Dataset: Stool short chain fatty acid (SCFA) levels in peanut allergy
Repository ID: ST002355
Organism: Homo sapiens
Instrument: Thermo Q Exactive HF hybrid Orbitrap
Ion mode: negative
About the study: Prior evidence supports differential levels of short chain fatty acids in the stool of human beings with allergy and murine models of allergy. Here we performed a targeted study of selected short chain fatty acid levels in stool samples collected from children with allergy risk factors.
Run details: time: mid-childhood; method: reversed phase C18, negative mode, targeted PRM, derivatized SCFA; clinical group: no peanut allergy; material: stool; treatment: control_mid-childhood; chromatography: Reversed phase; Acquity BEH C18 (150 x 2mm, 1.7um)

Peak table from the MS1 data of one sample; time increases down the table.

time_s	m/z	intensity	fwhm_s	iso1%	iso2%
494	369.861	1.1e4	17	-	-
494	488.895	1.1e4	1	-	-
494	212.020	1.0e4	26	-	-
494	160.892	6.6e3	34	-	-
494	196.946	8.3e3	4	-	-
495	318.979	2.4e4	4	-	-
495	320.977	1.9e4	3	-	-
495	324.883	1.3e4	2	-	-
495	252.997	1.2e4	59	-	-
495	162.893	8.4e3	31	-	-
495	209.921	7.1e3	2	-	-
495	226.927	8.2e3	11	-	-
495	323.901	6.2e3	57	-	-
495	188.907	5.9e3	11	-	-
495	361.873	1.9e4	60	-	-
495	200.933	8.3e3	52	-	-
495	309.870	6.8e3	56	-	-
495	311.164	5.8e3	3	-	-
495	446.115	5.3e3	2	-	-
496	302.899	2.1e4	60	-	-
496	383.204	1.1e4	2	-	-
496	265.911	9.7e3	4	-	-
496	354.958	8.0e3	21	-	-
496	441.178	7.8e3	2	-	-
496	325.907	7.3e3	17	-	-
496	327.897	6.2e3	7	-	-
496	310.160	3.6e4	3	-	-
496	445.112	2.4e4	3	-	-
496	420.842	2.0e4	61	29	-
496	176.817	1.3e4	17	-	-
496	180.923	1.2e4	17	-	-
496	294.985	1.1e4	4	-	-
496	385.156	8.7e3	3	-	-
496	316.875	6.4e3	14	-	-
496	218.970	5.9e3	52	-	-
496	292.871	5.7e3	25	-	-
496	308.907	5.3e3	10	-	-
497	339.910	5.7e3	3	-	-
497	290.874	5.7e3	12	-	-
497	224.921	1.1e4	19	-	-
497	312.936	8.6e3	16	-	-
497	191.930	6.7e3	6	-	-
497	247.963	6.6e3	23	-	-
497	482.878	6.1e3	5	-	-
497	166.907	5.0e3	4	-	-
497	171.066	1.2e4	59	-	-
497	280.058	1.0e4	4	-	-
497	174.916	9.3e3	3	-	-
497	204.937	6.6e3	5	-	-
497	453.927	5.7e3	9	-	-
498	417.926	8.4e3	30	-	-
498	486.139	5.8e3	3	-	-
498	278.971	5.7e3	10	-	-
498	373.156	5.2e3	3	-	-
498	240.911	1.3e4	58	-	-
498	317.037	6.6e3	2	-	-
498	274.961	5.7e3	48	-	-
498	154.927	5.3e3	4	-	-
498	320.887	1.3e4	58	-	-
498	184.889	5.2e3	2	-	-
498	228.160	2.7e4	4	-	-
498	299.027	2.7e4	2	-	-
498	370.887	1.5e4	59	-	-
498	344.145	8.6e3	3	-	-
498	267.848	6.2e3	57	-	-
498	300.026	5.7e3	2	-	-
498	183.913	5.6e3	2	-	-
498	172.982	5.1e3	2	-	-
498	256.921	5.1e3	9	-	-
498	239.129	5.0e3	11	-	-
499	363.043	1.2e4	2	-	-
499	393.082	9.5e3	3	-	-
499	273.919	9.4e3	58	-	-
499	174.001	7.8e3	11	-	-
499	207.918	6.9e3	7	-	-
499	255.070	6.3e3	8	-	-
499	280.094	3.6e4	4	14	-
499	231.955	5.4e3	21	-	-
499	445.201	1.4e4	3	-	-
499	242.875	7.6e3	22	-	-
499	199.899	7.4e3	3	-	-
499	248.068	1.5e4	4	-	-
499	334.912	1.1e4	41	-	-
499	370.137	8.3e3	2	-	-
499	294.110	7.0e3	3	-	-
499	343.090	6.0e3	3	-	-
500	232.935	2.1e4	59	-	-
500	255.951	1.5e4	59	-	-
500	388.135	7.4e3	3	-	-
500	249.905	6.6e3	7	-	-
500	388.874	6.5e3	8	-	-
500	342.129	5.6e3	2	-	-
500	180.899	1.7e4	61	-	-
500	185.006	6.2e3	17	-	-
500	489.830	5.9e3	10	-	-
500	343.118	5.0e3	2	-	-
500	307.142	3.3e4	4	18	-
500	272.954	5.7e3	7	-	-
500	215.010	2.0e4	1	-	-
500	463.123	6.6e3	3	-	-
